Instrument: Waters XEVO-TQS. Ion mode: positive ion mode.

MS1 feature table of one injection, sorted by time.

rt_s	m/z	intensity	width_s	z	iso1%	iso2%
11	156.996	3.1e6	14	-	-	-
11	160.198	2.0e6	14	-	-	-
13	85.654	2.3e6	20	-	-	-
13	156.612	2.1e6	14	-	-	-
13	235.378	1.7e6	10	-	-	-
15	125.809	1.9e6	18	-	-	-
17	128.947	6.4e7	8	-	-	-
17	128.883	5.8e7	8	-	-	-
17	129.075	5.8e7	10	-	-	-
17	128.690	5.7e7	6	-	-	-
17	129.011	5.5e7	6	-	-	-
17	129.139	5.4e7	10	-	-	-
17	128.755	5.1e7	6	-	-	-
17	128.562	4.9e7	6	-	-	-
17	128.626	4.7e7	6	-	-	-
17	129.203	4.2e7	10	-	-	-
17	128.498	3.7e7	6	-	-	-
17	129.267	3.4e7	10	-	-	-
17	128.370	1.8e7	6	-	-	-
17	235.058	5.6e6	14	-	-	-
17	234.930	4.0e6	14	-	-	-
17	235.122	3.4e6	27	-	-	-
19	85.590	2.7e6	18	-	-	-
19	127.730	2.0e6	20	-	-	-
19	86.294	1.7e6	14	-	-	-
19	86.230	1.7e6	8	-	-	-
19	148.287	1.6e6	29	-	-	-
21	112.744	3.6e6	16	-	-	-
21	149.632	3.2e6	14	-	-	-
21	112.936	2.9e6	61	-	-	-
21	146.430	2.7e6	27	-	-	-
21	195.035	2.6e6	55	-	-	-
21	113.384	2.6e6	18	-	-	-
21	113.320	2.3e6	27	-	-	-
21	101.344	2.1e6	29	-	-	-
21	145.982	2.1e6	16	-	-	-
21	74.894	2.0e6	43	-	-	-
21	293.137	1.7e6	45	-	-	-
21	222.443	1.6e6	22	-	-	-
21	141.114	1.5e6	10	-	-	-
23	110.695	2.5e6	27	-	-	-
23	115.946	2.3e6	24	-	-	-
23	141.178	2.2e6	20	-	-	-
23	222.956	2.1e6	22	-	-	-
23	134.134	2.0e6	20	-	-	-
23	117.291	1.9e6	10	-	-	-
23	142.011	1.8e6	16	-	-	-
23	198.878	1.6e6	16	-	-	-
25	98.142	2.3e6	16	-	-	-
25	87.383	2.3e6	29	-	-	-
25	126.193	2.0e6	22	-	-	-
25	86.038	2.0e6	41	-	-	-
25	293.073	1.5e6	16	-	-	-
25	140.794	1.5e6	18	-	-	-
28	143.228	2.6e6	53	-	-	-
28	163.144	2.1e6	16	-	-	-
30	221.675	3.0e6	18	-	-	-
30	199.326	2.2e6	18	-	-	-
30	110.631	2.1e6	16	-	-	-
30	148.031	1.9e6	24	-	-	-
30	293.201	1.9e6	29	-	-	-
30	159.174	1.9e6	20	-	-	-
30	159.110	1.9e6	16	-	-	-
30	138.745	1.8e6	18	-	-	-
32	157.957	2.8e6	33	-	-	-
32	177.745	2.6e6	24	-	-	-
32	85.718	2.1e6	18	-	-	-
32	119.212	2.0e6	14	-	-	-
32	223.212	1.9e6	22	-	-	-
32	193.691	1.8e6	31	-	-	-
32	220.714	1.8e6	12	-	-	-
32	116.715	1.7e6	24	-	-	-
32	156.868	1.5e6	18	-	-	-
34	85.974	2.8e6	49	-	-	-
34	133.878	2.7e6	35	-	-	-
34	161.543	2.2e6	39	-	-	-
34	132.981	1.9e6	51	-	-	-
34	116.074	1.8e6	14	-	-	-
34	147.647	1.6e6	20	-	-	-
34	138.809	1.5e6	16	-	-	-
34	133.558	1.4e6	24	-	-	-
36	161.479	2.1e6	41	-	-	-
36	194.139	1.8e6	14	-	-	-
36	132.725	1.8e6	22	-	-	-
36	146.110	1.6e6	22	-	-	-
38	74.958	2.7e6	45	-	-	-
38	148.351	2.5e6	29	-	-	-
38	126.897	1.9e6	14	-	-	-
38	132.213	1.7e6	27	-	-	-
38	278.474	1.5e6	24	-	-	-
38	193.755	1.3e6	10	-	-	-
40	128.242	2.9e6	29	-	-	-
40	199.070	2.6e6	18	-	-	-
40	128.178	2.0e6	18	-	-	-
40	178.706	1.9e6	18	-	-	-
40	159.750	1.7e6	18	-	-	-
42	159.238	2.9e6	37	-	-	-
42	128.306	2.8e6	39	-	-	-
42	75.086	2.0e6	18	-	-	-
42	292.753	1.3e6	20	-	-	-
44	74.574	2.4e6	35	-	-	-
44	75.022	2.3e6	12	-	-	-
44	74.830	2.1e6	43	-	-	-
44	387.134	1.9e6	10	-	-	-
44	158.021	1.6e6	14	-	-	-
46	127.089	2.5e6	14	-	-	-
46	198.878	2.1e6	29	-	-	-
46	174.927	2.0e6	20	-	-	-
48	126.769	2.2e6	27	-	-	-
48	163.080	1.5e6	16	-	-	-
48	95.132	1.5e6	12	-	-	-
50	86.102	2.6e6	49	-	-	-
50	125.681	2.4e6	35	-	-	-
50	119.020	2.1e6	35	-	-	-
52	170.637	3.2e6	10	-	-	-
52	193.755	2.6e6	12	-	-	-
52	194.011	2.6e6	47	-	-	-
52	128.819	2.5e6	8	-	-	-
52	69.707	2.2e6	18	-	-	-
52	194.331	2.1e6	47	-	-	-
52	69.322	2.0e6	27	-	-	-
52	157.765	1.7e6	24	-	-	-
52	141.178	1.5e6	16	-	-	-
54	142.651	3.7e6	57	-	-	-
54	145.469	2.4e6	24	-	-	-
54	148.543	2.3e6	33	-	-	-
54	133.173	2.3e6	12	-	-	-
54	84.565	2.1e6	14	-	-	-
54	133.109	1.8e6	14	-	-	-
54	83.092	1.5e6	14	-	-	-
56	221.675	2.5e6	20	-	-	-
56	112.744	2.2e6	16	-	-	-
56	69.835	1.6e6	16	-	-	-
58	148.671	3.1e6	43	-	-	-
58	224.941	2.1e6	14	-	-	-
58	110.759	1.8e6	12	-	-	-
58	112.680	1.7e6	35	-	-	-
60	111.399	2.5e6	22	-	-	-
60	181.844	2.1e6	22	-	-	-
60	160.391	2.0e6	12	-	-	-
62	86.550	3.2e6	18	-	-	-
62	158.726	2.6e6	14	-	-	-
62	85.718	1.8e6	20	-	-	-
62	87.447	1.8e6	12	-	-	-
62	173.198	1.7e6	14	-	-	-
64	102.241	7.2e6	39	-	-	-
64	128.114	3.5e6	14	-	-	-
64	113.384	2.8e6	16	-	-	-
64	199.198	2.6e6	14	-	-	-
64	115.818	2.5e6	16	-	-	-
64	292.945	2.3e6	10	-	-	-
64	68.554	2.0e6	47	-	-	-
64	158.918	1.8e6	16	-	-	-
66	150.144	5.1e6	143	-	-	-
66	159.046	2.8e6	45	-	-	-
66	149.568	2.4e6	27	-	-	-
68	220.778	3.6e6	55	-	-	-
68	85.910	3.1e6	29	-	-	-
68	222.443	2.6e6	24	-	-	-
68	293.073	2.0e6	22	-	-	-
68	85.782	1.9e6	18	-	-	-
68	159.302	1.7e6	14	-	-	-
70	116.010	3.0e6	10	-	-	-
70	118.444	2.9e6	8	-	-	-
70	117.291	2.9e6	47	-	-	-
70	117.611	2.7e6	49	-	-	-
70	85.846	2.6e6	18	-	-	-
70	293.009	2.5e6	24	-	-	-
70	292.817	2.2e6	47	-	-	-
72	84.053	6.1e6	27	-	-	-
72	101.729	5.6e6	59	-	-	-
72	149.632	3.6e6	98	-	-	-
72	170.637	3.4e6	16	-	-	-
72	223.020	3.3e6	31	-	-	-
72	117.227	2.6e6	47	-	-	-
74	223.084	3.7e6	33	-	-	-
74	222.827	3.4e6	33	-	-	-
74	181.972	3.4e6	18	-	-	-
74	295.955	3.0e6	14	-	-	-
74	295.699	2.6e6	20	-	-	-
74	69.258	2.2e6	61	-	-	-
74	182.100	2.1e6	22	-	-	-
74	88.344	1.9e6	12	-	-	-
76	296.275	4.1e6	16	-	-	-
76	220.906	3.7e6	45	-	-	-
76	220.586	3.3e6	24	-	-	-
76	150.400	2.8e6	24	-	-	-
76	116.779	2.7e6	16	-	-	-
79	296.019	5.3e6	8	-	-	-
79	101.088	4.5e6	100	-	-	-
79	100.960	4.5e6	65	-	-	-
79	295.827	4.1e6	27	-	-	-
79	221.291	3.8e6	31	-	-	-
79	142.011	3.7e6	22	-	-	-
79	97.758	3.0e6	22	-	-	-
79	296.147	3.0e6	10	-	-	-
79	295.634	2.9e6	20	-	-	-
79	224.877	2.8e6	29	-	-	-
79	295.891	2.7e6	29	-	-	-
79	222.699	2.7e6	29	-	-	-
79	182.164	2.6e6	31	-	-	-
79	117.355	2.6e6	53	-	-	-
79	142.587	2.5e6	20	-	-	-
79	85.654	2.4e6	16	-	-	-
81	221.227	4.5e6	55	-	-	-
81	100.448	3.4e6	59	-	-	-
81	296.083	2.9e6	29	-	-	-
81	223.148	2.6e6	16	-	-	-
81	118.380	2.5e6	71	-	-	-
83	224.364	7.7e6	51	-	-	-
83	134.134	5.1e6	69	-	-	-
83	127.025	3.9e6	14	-	-	-
83	150.336	3.6e6	169	-	-	-
83	127.089	3.6e6	22	-	-	-
83	142.780	3.2e6	35	-	-	-
83	194.459	2.8e6	12	-	-	-
83	194.779	2.6e6	31	-	-	-
83	86.230	2.6e6	39	-	-	-
83	223.212	2.4e6	29	-	-	-
83	168.972	2.2e6	14	-	-	-
85	224.108	9.6e6	43	-	-	-
85	223.852	8.0e6	43	-	-	-
85	142.651	4.5e6	18	-	-	-
85	221.098	4.1e6	33	-	-	-
85	142.139	3.8e6	27	-	-	-
85	131.957	3.8e6	12	-	-	-
85	85.333	3.2e6	33	-	-	-
85	193.883	3.0e6	27	-	-	-
85	181.908	2.7e6	67	-	-	-
85	70.027	2.5e6	20	-	-	-
87	224.236	1.0e7	24	-	-	-
87	223.788	8.9e6	43	-	-	-
87	223.724	7.5e6	33	-	-	-
87	133.878	5.2e6	29	-	-	-
87	134.326	4.5e6	22	-	-	-
87	134.006	4.4e6	57	-	-	-
87	133.686	4.4e6	24	-	-	-
87	134.070	4.1e6	59	-	-	-
87	223.596	3.8e6	57	-	-	-
87	177.553	3.8e6	88	-	-	-
87	112.680	3.7e6	27	-	-	-
87	133.622	3.7e6	55	-	-	-
87	133.558	3.4e6	27	-	-	-
87	112.552	3.1e6	33	-	-	-
87	223.276	2.9e6	57	-	-	-
89	130.932	2.4e7	31	-	-	-
89	130.868	2.3e7	22	-	-	-
89	131.060	2.2e7	33	-	-	-
89	130.804	2.1e7	22	-	-	-
89	130.996	2.1e7	14	-	-	-
89	131.124	2.0e7	22	-	-	-
89	131.252	2.0e7	22	-	-	-
89	130.740	2.0e7	16	-	-	-
89	130.676	1.8e7	18	-	-	-
89	131.316	1.7e7	22	-	-	-
89	130.612	1.7e7	16	-	-	-
89	131.380	1.3e7	22	-	-	-
89	224.044	1.1e7	24	-	-	-
89	130.548	9.8e6	27	-	-	-
89	224.172	9.7e6	33	-	-	-
89	223.916	9.4e6	33	-	-	-
89	224.300	9.2e6	41	-	-	-
89	223.980	8.8e6	45	-	-	-
89	131.444	8.6e6	37	-	-	-
89	224.428	8.0e6	31	-	-	-
89	223.660	6.5e6	49	-	-	-
89	113.961	6.1e6	43	-	-	-
89	220.970	5.0e6	61	-	-	-
89	130.484	4.9e6	82	-	-	-
89	114.345	4.7e6	45	-	-	-
89	224.492	4.6e6	24	-	-	-
89	131.508	4.5e6	24	-	-	-
89	150.272	4.0e6	92	-	-	-
89	113.641	4.0e6	51	-	-	-
89	84.693	3.9e6	35	-	-	-
89	220.650	3.5e6	41	-	-	-
89	84.565	3.2e6	33	-	-	-
89	101.344	3.0e6	33	-	-	-
89	131.764	2.7e6	37	-	-	-
91	131.188	2.2e7	22	-	-	-
91	238.836	9.0e6	14	-	-	-
91	238.964	8.5e6	16	-	-	-
91	239.093	7.6e6	14	-	-	-
91	239.285	7.5e6	16	-	-	-
91	239.028	7.2e6	20	-	-	-
91	238.900	6.9e6	20	-	-	-
91	239.157	6.6e6	18	-	-	-
91	239.221	6.6e6	16	-	-	-
91	238.772	6.4e6	16	-	-	-
91	113.897	6.3e6	41	-	-	-
91	239.349	6.3e6	16	-	-	-
91	238.708	5.8e6	24	-	-	-
91	239.477	5.7e6	12	-	-	-
91	239.413	5.1e6	22	-	-	-
91	127.666	4.9e6	22	-	-	-
91	133.942	4.7e6	69	-	-	-
91	238.644	4.5e6	18	-	-	-
91	114.409	3.6e6	27	-	-	-
91	222.891	3.3e6	37	-	-	-
91	134.262	3.2e6	80	-	-	-
91	220.842	3.2e6	12	-	-	-
91	125.104	3.0e6	20	-	-	-
91	123.951	2.9e6	31	-	-	-
91	178.578	2.8e6	12	-	-	-
91	124.144	2.5e6	29	-	-	-
93	128.178	9.1e6	12	-	-	-
93	87.063	7.5e6	41	-	-	-
93	112.104	7.1e6	45	-	-	-
93	111.655	6.5e6	37	-	-	-
93	112.040	6.5e6	29	-	-	-
93	127.922	6.3e6	45	-	-	-
93	112.168	6.3e6	33	-	-	-
93	127.858	5.0e6	24	-	-	-
93	127.730	5.0e6	65	-	-	-
93	127.794	4.8e6	18	-	-	-
93	178.642	3.9e6	12	-	-	-
93	100.704	3.5e6	63	-	-	-
93	178.962	3.3e6	16	-	-	-
93	117.099	3.2e6	43	-	-	-
93	179.282	3.0e6	35	-	-	-
93	179.026	2.8e6	37	-	-	-
93	181.780	2.8e6	31	-	-	-
93	179.346	2.7e6	20	-	-	-
93	128.562	2.7e6	14	-	-	-
95	227.118	6.8e7	8	-	-	-
95	227.054	6.7e7	8	-	-	-
95	227.246	6.6e7	8	-	-	-
95	226.926	6.5e7	8	-	-	-
95	226.990	6.5e7	10	-	-	-
95	226.862	6.4e7	8	-	-	-
95	227.310	6.3e7	10	-	-	-
95	227.182	6.2e7	10	-	-	-
95	227.438	5.8e7	8	-	-	-
95	226.798	5.7e7	8	-	-	-
95	227.374	5.7e7	10	-	-	-
95	226.734	4.6e7	10	-	-	-
95	227.502	4.0e7	10	-	-	-
95	226.670	3.4e7	10	-	-	-
95	227.566	2.4e7	10	-	-	-
95	226.606	2.0e7	8	-	-	-
95	227.630	1.6e7	10	-	-	-
95	228.142	1.3e7	10	-	-	-
95	228.014	1.2e7	8	-	-	-
95	228.078	1.1e7	10	-	-	-
95	228.270	1.1e7	10	-	-	-
95	228.335	1.1e7	12	-	-	-
95	227.886	1.0e7	16	-	-	-
95	227.694	1.0e7	12	-	-	-
95	228.206	9.6e6	8	-	-	-
95	227.950	9.5e6	12	-	-	-
95	110.759	8.0e6	18	-	-	-
95	228.463	7.9e6	8	-	-	-
95	227.758	7.8e6	10	-	-	-
95	227.822	7.4e6	18	-	-	-
95	114.281	5.2e6	61	-	-	-
95	228.527	4.9e6	10	-	-	-
95	113.833	4.8e6	43	-	-	-
95	133.814	4.7e6	53	-	-	-
95	179.154	3.8e6	47	-	-	-
95	98.014	3.3e6	22	-	-	-
95	109.158	3.0e6	43	-	-	-
95	148.607	2.7e6	33	-	-	-
95	150.977	2.6e6	14	-	-	-
95	108.901	2.5e6	16	-	-	-
97	195.164	8.2e6	22	-	-	-
97	87.127	8.0e6	29	-	-	-
97	113.256	4.7e6	43	-	-	-
97	148.671	3.6e6	20	-	-	-
97	225.069	3.5e6	18	-	-	-
97	145.469	3.5e6	24	-	-	-
97	179.090	3.5e6	49	-	-	-
97	98.142	3.5e6	29	-	-	-
97	140.218	3.0e6	33	-	-	-
97	222.956	2.9e6	47	-	-	-
97	116.907	2.5e6	29	-	-	-
99	283.212	1.2e7	8	-	-	-
99	87.255	9.9e6	45	-	-	-
99	283.404	9.6e6	8	-	-	-
99	282.892	9.1e6	10	-	-	-
99	86.806	8.3e6	51	-	-	-
99	149.824	6.0e6	45	-	-	-
99	195.356	5.9e6	31	-	-	-
99	84.885	5.8e6	57	-	-	-
99	114.025	5.4e6	24	-	-	-
99	114.089	5.3e6	57	-	-	-
99	86.550	4.4e6	22	-	-	-
99	108.773	4.2e6	20	-	-	-
99	109.094	4.0e6	16	-	-	-
99	108.966	3.9e6	29	-	-	-
99	113.769	3.8e6	116	-	-	-
99	109.030	3.6e6	16	-	-	-
99	84.629	3.5e6	33	-	-	-
99	113.705	3.4e6	139	-	-	-
99	170.637	3.3e6	16	-	-	-
99	133.109	3.1e6	14	-	-	-
99	100.640	2.9e6	84	-	-	-
99	97.950	2.9e6	27	-	-	-
99	220.586	2.3e6	14	-	-	-
101	283.148	1.3e7	8	-	-	-
101	283.276	1.2e7	8	-	-	-
